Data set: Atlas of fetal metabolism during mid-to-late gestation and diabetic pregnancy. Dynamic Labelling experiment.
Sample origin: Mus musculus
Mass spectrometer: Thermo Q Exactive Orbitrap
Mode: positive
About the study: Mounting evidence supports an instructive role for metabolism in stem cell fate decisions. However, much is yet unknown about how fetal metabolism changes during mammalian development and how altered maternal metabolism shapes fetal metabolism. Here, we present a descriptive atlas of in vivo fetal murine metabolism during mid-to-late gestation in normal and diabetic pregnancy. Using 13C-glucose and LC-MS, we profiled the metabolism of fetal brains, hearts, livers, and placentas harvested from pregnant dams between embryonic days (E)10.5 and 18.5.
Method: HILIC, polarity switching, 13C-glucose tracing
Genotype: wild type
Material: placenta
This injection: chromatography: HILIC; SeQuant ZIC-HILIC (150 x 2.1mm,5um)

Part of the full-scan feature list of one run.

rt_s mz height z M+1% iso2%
198 631.8018 1.3e4 - - -
198 226.9039 1.3e4 - - -
198 156.9982 1.1e4 - - -
198 231.0835 7.3e3 - - -
198 227.0285 5.5e3 - - -
198 158.0962 3.9e3 - - -
198 354.2090 3.4e3 - - -
198 258.0940 3.3e3 - - -
201 215.0478 1.7e4 - - -
201 310.1638 1.2e4 - - -
201 80.9483 1.1e4 - - -
201 212.1083 8.7e3 - - -
201 117.0698 3.8e3 - - -
205 160.1329 6.4e4 1 9 -
205 120.0655 3.0e4 - - -
205 146.0809 1.4e4 - - -
205 271.1130 1.0e4 - - -
205 72.0449 7.9e3 - - -
205 120.0759 6.6e3 - - -
205 82.9453 5.3e3 - - -
205 294.0316 5.0e3 - - -
205 286.8593 3.5e3 - - -
208 113.1091 1.9e4 - - -
208 269.1001 5.8e3 - - -
208 350.8334 4.5e3 - - -
208 308.0002 4.3e3 - - -
208 140.9588 4.1e3 - - -
208 283.1740 3.3e3 - - -
211 214.1433 8.9e3 - - -
211 361.1381 6.3e3 - - -
211 224.0732 5.6e3 - - -
211 314.0164 5.1e3 - - -
211 229.1177 4.9e3 - - -
211 98.9844 4.4e3 - - -
211 224.0913 4.0e3 - - -
211 365.1265 3.5e3 - - -
214 274.1640 5.3e4 1 14 -
214 139.0499 3.5e4 - - -
214 257.1126 1.0e4 - - -
214 258.1078 6.7e3 - - -
214 135.0027 5.8e3 - - -
214 302.1587 5.7e3 - - -
214 370.2321 3.9e3 - - -
214 276.9017 3.8e3 - - -
218 95.0858 7.7e4 - - -
218 126.0661 1.7e4 - - -
218 139.0421 1.0e4 - - -
218 146.0267 9.6e3 - - -
218 164.0373 6.6e3 - - -
218 269.9905 4.0e3 - - -
218 280.0893 3.7e3 - - -
221 319.1390 7.1e4 1 13 -
221 150.1122 3.7e4 - - -
221 192.1014 1.5e4 - - -
221 76.0398 9.5e3 - - -
221 226.0680 7.1e3 - - -
221 126.0549 5.2e3 - - -
224 125.0821 1.6e4 - - -
224 179.0482 1.3e4 - - -
224 85.0278 1.3e4 - - -
224 310.1387 1.2e4 - - -
224 162.0214 1.0e4 - - -
224 121.0283 8.5e3 - - -
224 330.0584 8.4e3 - - -
224 110.0603 8.1e3 - - -
224 232.1285 7.9e3 - - -
224 137.0587 6.8e3 - - -
224 81.0451 3.6e3 - - -
228 131.0490 7.8e4 - - -
228 228.0972 7.6e4 1 19 -
228 284.2936 4.9e4 - - -
228 250.0419 4.6e4 - - -
228 112.1082 3.7e4 - - -
228 190.0857 3.6e4 - - -
228 114.0618 3.1e4 - - -
228 158.0812 2.9e4 - - -
228 221.0915 1.9e4 - - -
228 206.1018 1.6e4 - - -
228 356.0052 1.5e4 - - -
228 203.0809 1.5e4 - - -
228 275.0741 1.3e4 - - -
228 362.0845 1.2e4 - - -
228 152.0565 9.8e3 - - -
228 186.0869 9.6e3 - - -
228 115.0747 8.6e3 - - -
228 421.9771 8.2e3 - - -
228 226.0237 6.6e3 - - -
228 101.0171 6.6e3 - - -
231 193.0943 7.9e4 - - -
231 136.0479 7.8e4 - - -
231 276.1949 6.1e4 - - -
231 115.0632 5.8e4 - - -
231 146.1173 5.1e4 - - -
231 230.1380 4.5e4 1 16 -
231 161.0917 4.1e4 - - -
231 159.0647 2.6e4 - - -
231 194.1172 2.4e4 - - -
231 231.1073 1.9e4 - - -
231 188.0536 1.6e4 - - -
231 325.1527 1.5e4 - - -
231 139.1227 1.5e4 - - -
231 253.1285 1.4e4 - - -
231 197.9804 1.4e4 - - -
231 212.0739 1.4e4 - - -
231 144.0804 1.3e4 - - -
231 417.1961 1.3e4 - - -
231 203.0343 1.2e4 - - -
231 215.1019 9.6e3 - - -
231 244.0889 8.5e3 - - -
231 227.1383 8.4e3 - - -
231 162.0133 8.3e3 - - -
231 335.1952 7.4e3 - - -
231 406.2014 7.1e3 - - -
231 157.1221 6.4e3 - - -
231 256.1366 5.7e3 - - -
231 191.1638 5.2e3 - - -
231 401.2461 4.5e3 - - -
231 421.1718 4.5e3 - - -
234 158.1226 6.8e4 - - -
234 226.0814 6.7e4 1 9 -
234 187.1073 5.8e4 - - -
234 158.1088 4.7e4 - - -
234 181.0523 3.6e4 - - -
234 267.1330 3.4e4 - - -
234 217.1176 2.6e4 - - -
234 241.0786 1.7e4 - - -
234 124.0868 1.7e4 - - -
234 163.0416 1.7e4 - - -
234 114.1187 1.6e4 - - -
234 274.0910 1.2e4 - - -
234 332.3298 1.1e4 - - -
234 152.0218 1.1e4 - - -
234 261.1202 1.0e4 - - -
234 420.3174 9.6e3 - - -
234 177.0543 9.3e3 - - -
234 151.0864 6.3e3 - - -
234 335.1565 5.6e3 - - -
237 159.1143 5.4e4 - - -
237 220.1003 1.7e4 - - -
237 222.1069 1.7e4 - - -
237 110.0715 1.5e4 - - -
237 221.1037 1.2e4 - - -
237 160.0683 8.4e3 - - -
237 202.0705 8.2e3 - - -
237 292.1015 7.6e3 - - -
237 162.0541 7.3e3 - - -
237 143.0391 6.4e3 - - -
240 189.0728 4.9e4 - - -
240 158.1261 3.8e4 - - -
240 248.0634 3.4e4 - - -
240 255.1330 3.4e4 - - -
240 158.1279 1.8e4 - - -
240 252.0244 1.7e4 - - -
240 158.1042 1.3e4 - - -
240 156.0766 1.2e4 - - -
240 173.0918 1.2e4 - - -
240 161.1281 1.2e4 - - -
240 113.0346 1.2e4 - - -
240 170.0920 9.4e3 - - -
240 369.0220 5.9e3 - - -
240 112.1248 5.3e3 - - -
244 229.1539 7.6e4 1 13 -
244 144.9272 5.1e4 - - -
244 284.3302 3.5e4 - - -
244 191.1020 1.9e4 - - -
244 269.0735 1.8e4 - - -
244 195.9952 1.6e4 - - -
244 320.0954 1.6e4 - - -
244 167.0912 1.5e4 - - -
244 296.0506 1.4e4 - - -
244 315.2267 1.4e4 - - -
244 115.0502 1.2e4 - - -
244 118.0763 1.1e4 - - -
244 301.1382 8.5e3 - - -
244 161.0956 8.4e3 - - -
244 311.0213 6.9e3 - - -
244 243.0855 6.4e3 - - -
244 197.1533 6.3e3 - - -
247 298.1135 3.6e4 - - -
247 112.1083 3.6e4 - - -
247 141.1131 2.6e4 - - -
247 155.0448 1.8e4 - - -
247 246.0318 1.7e4 - - -
247 143.1176 1.4e4 - - -
247 119.0352 1.4e4 - - -
247 117.1023 1.3e4 - - -
247 181.0091 1.3e4 - - -
247 277.1982 1.3e4 - - -
247 536.1633 7.8e3 - - -
247 100.0396 7.1e3 - - -
250 138.0426 7.0e4 - - -
250 189.0866 6.3e4 - - -
250 148.0600 5.9e4 - - -
250 106.0500 5.6e4 - - -
250 295.0653 4.2e4 - - -
250 171.0761 4.2e4 - - -
250 172.0598 3.5e4 - - -
250 213.1227 3.3e4 - - -
250 212.1052 2.8e4 - - -
250 175.0046 2.6e4 - - -
250 246.1328 2.1e4 - - -
250 147.0554 1.7e4 - - -
250 195.0874 1.6e4 - - -
250 190.0899 1.6e4 - - -
250 160.0245 1.5e4 - - -
250 366.2092 1.3e4 - - -
250 304.2989 1.3e4 - - -
250 292.0344 1.1e4 - - -
250 370.1144 1.0e4 - - -
250 192.0861 9.7e3 - - -
253 231.0734 6.8e4 - - -
253 146.0595 6.0e4 - - -
253 165.0858 6.0e4 - - -
253 166.0470 4.3e4 - - -
253 163.0728 4.0e4 - - -
253 94.0654 3.4e4 - - -
253 120.0443 3.3e4 - - -
253 163.0860 3.0e4 - - -
253 253.0552 2.9e4 - - -
253 166.0872 2.7e4 - - -
253 227.1132 2.3e4 - - -
253 268.1395 2.2e4 - - -
253 133.0599 2.1e4 - - -
253 168.0685 2.1e4 - - -
253 302.3042 2.0e4 - - -
253 255.0903 1.7e4 - - -
253 99.0443 1.7e4 - - -
253 417.1267 1.6e4 - - -
253 282.0292 1.6e4 - - -
253 387.9926 1.6e4 - - -
253 148.0966 1.4e4 - - -
253 113.1185 1.1e4 - - -
253 150.0550 1.0e4 - - -
253 290.2681 8.6e3 - - -
257 300.2888 6.2e4 - - -
257 287.1955 4.4e4 - - -
257 129.0657 2.5e4 - - -
257 211.0682 2.2e4 - - -
257 201.1310 1.9e4 - - -
257 74.0969 1.6e4 - - -
257 147.0761 1.5e4 - - -
257 192.1379 1.4e4 - - -
257 251.0536 1.1e4 - - -
260 174.1121 6.5e4 - - -
260 445.1634 2.9e4 - - -
260 387.1520 1.3e4 - - -
263 256.0959 5.7e4 - - -
263 405.1977 5.6e4 - - -
263 157.0606 3.3e4 - - -
263 139.0498 3.2e4 - - -
263 98.0967 2.7e4 - - -
266 144.1109 5.1e4 - - -
266 136.0213 4.9e4 - - -
273 100.1114 6.8e4 - - -
273 283.1618 6.5e4 - - -
276 85.0249 5.3e4 - - -
301 234.9170 4.4e4 - - -
304 276.1949 6.4e4 - - -
304 419.3139 3.5e4 - - -
307 239.1383 7.8e4 - - -
307 178.0859 2.7e4 - - -
307 139.0520 2.2e4 - - -
307 212.0326 2.2e4 - - -
307 298.1097 1.7e4 - - -
307 213.1227 1.5e4 - - -
310 204.0862 7.4e4 - - -
310 244.0784 7.3e4 - - -
310 138.0493 4.6e4 - - -
310 186.0756 4.2e4 - - -
310 313.1423 3.9e4 - - -
310 174.1121 3.4e4 - - -
310 212.1029 2.9e4 - - -
310 112.1079 2.8e4 - - -
310 193.0941 2.5e4 - - -
310 236.0721 2.4e4 - - -
310 222.0966 2.4e4 - - -
310 313.1746 2.2e4 - - -
310 130.0608 1.9e4 - - -
310 294.1802 1.9e4 - - -
310 126.1023 1.5e4 - - -
310 98.0967 1.4e4 - - -
310 292.1745 1.3e4 - - -
310 177.0242 1.2e4 - - -
310 74.0241 1.2e4 - - -
310 112.1186 1.1e4 - - -
310 141.0907 9.3e3 - - -
310 143.0393 9.2e3 - - -
310 139.1227 9.1e3 - - -
310 384.2194 8.1e3 - - -
310 122.0810 7.9e3 - - -
310 220.1172 7.1e3 - - -
310 142.1223 6.9e3 - - -
310 215.0762 6.5e3 - - -
310 111.0441 6.4e3 - - -
314 266.0739 6.3e4 1 11 -
314 244.0922 4.9e4 - - -
314 109.0762 2.9e4 - - -
314 187.0572 2.7e4 - - -
314 117.1388 2.2e4 - - -
314 400.2428 2.2e4 - - -
314 171.0894 1.9e4 - - -
314 86.0604 1.8e4 - - -
314 96.0811 1.7e4 - - -
314 243.1079 1.6e4 - - -
314 192.0739 1.6e4 - - -
314 125.0709 1.5e4 - - -
314 206.0443 1.5e4 - - -
314 126.0548 1.3e4 - - -
314 183.0430 1.3e4 - - -
314 245.1600 1.2e4 - - -
314 228.1225 1.2e4 - - -
314 178.0237 1.0e4 - - -
314 268.0135 1.0e4 - - -
314 130.1224 9.8e3 - - -
314 373.9772 9.5e3 - - -
314 154.0860 8.5e3 - - -
314 218.0157 7.6e3 - - -
314 284.3302 7.3e3 - - -
314 159.0650 6.0e3 - - -
314 298.0958 5.2e3 - - -
314 146.1650 4.5e3 - - -
317 282.0477 5.0e4 - - -
317 73.0846 4.4e4 - - -
317 212.0838 3.7e4 - - -
317 365.2058 3.4e4 1 23 -
317 202.0423 2.7e4 - - -
317 233.0418 2.1e4 - - -
317 203.0522 2.1e4 - - -
317 120.0654 1.5e4 - - -
317 445.1631 1.2e4 - - -
317 308.0071 1.1e4 - - -
317 86.9090 1.1e4 - - -
317 289.0395 9.9e3 - - -
317 218.0938 8.1e3 - - -
317 144.9926 7.6e3 - - -
317 180.0783 7.1e3 - - -
317 232.1108 7.1e3 - - -
317 80.0499 6.7e3 - - -
317 149.0594 6.3e3 - - -
317 211.1688 6.0e3 - - -
317 215.1020 5.5e3 - - -
317 196.0800 5.3e3 - - -
317 297.9951 5.2e3 - - -
317 221.1852 4.6e3 - - -
317 218.1097 4.5e3 - - -
321 204.1334 7.6e4 1 10 -
321 786.1616 4.0e4 1 26 -
321 126.0660 3.9e4 - - -
321 260.0522 2.9e4 - - -
321 245.0760 2.8e4 - - -
321 283.0318 2.7e4 - - -
321 209.0551 2.1e4 - - -
321 112.1090 2.1e4 - - -
321 230.1378 1.9e4 - - -
321 194.1171 1.8e4 - - -
321 205.1002 1.6e4 - - -
321 113.1093 1.5e4 - - -
321 258.1078 1.4e4 - - -
321 302.1587 1.3e4 - - -
321 111.0554 1.3e4 - - -
321 168.0685 1.2e4 - - -
321 144.1380 1.2e4 - - -
321 74.0606 1.1e4 - - -
321 385.2540 9.2e3 - - -
321 126.0217 9.1e3 - - -
321 160.9665 8.4e3 - - -
321 179.0446 8.0e3 - - -
321 179.0634 6.2e3 - - -
321 139.0749 6.0e3 - - -
321 81.0703 5.4e3 - - -
321 89.0794 5.3e3 - - -
321 228.0060 5.3e3 - - -
321 108.0809 5.1e3 - - -
321 415.2091 3.5e3 - - -
324 146.1172 3.6e4 - - -
324 144.9819 3.3e4 - - -
324 141.1132 2.3e4 - - -
324 180.1015 2.0e4 - - -
324 250.8909 1.9e4 - - -
324 260.1960 1.9e4 - - -
324 146.9800 1.4e4 - - -
324 246.0895 1.1e4 - - -
324 186.2212 8.4e3 - - -
324 187.1073 7.1e3 - - -
324 339.3438 6.8e3 - - -
324 290.2678 6.5e3 - - -
324 169.0854 5.6e3 - - -
324 84.0448 4.9e3 - - -
324 147.0800 4.0e3 - - -
327 121.0316 7.9e4 - - -
327 160.9010 4.2e4 - - -
327 84.0812 3.6e4 - - -
327 184.9196 1.3e4 - - -
327 279.1001 1.2e4 - - -
327 154.1335 1.2e4 - - -
327 112.1176 1.0e4 - - -
327 83.0859 6.4e3 - - -
327 162.8992 6.3e3 - - -
327 166.1071 6.0e3 - - -
327 236.0796 5.7e3 - - -
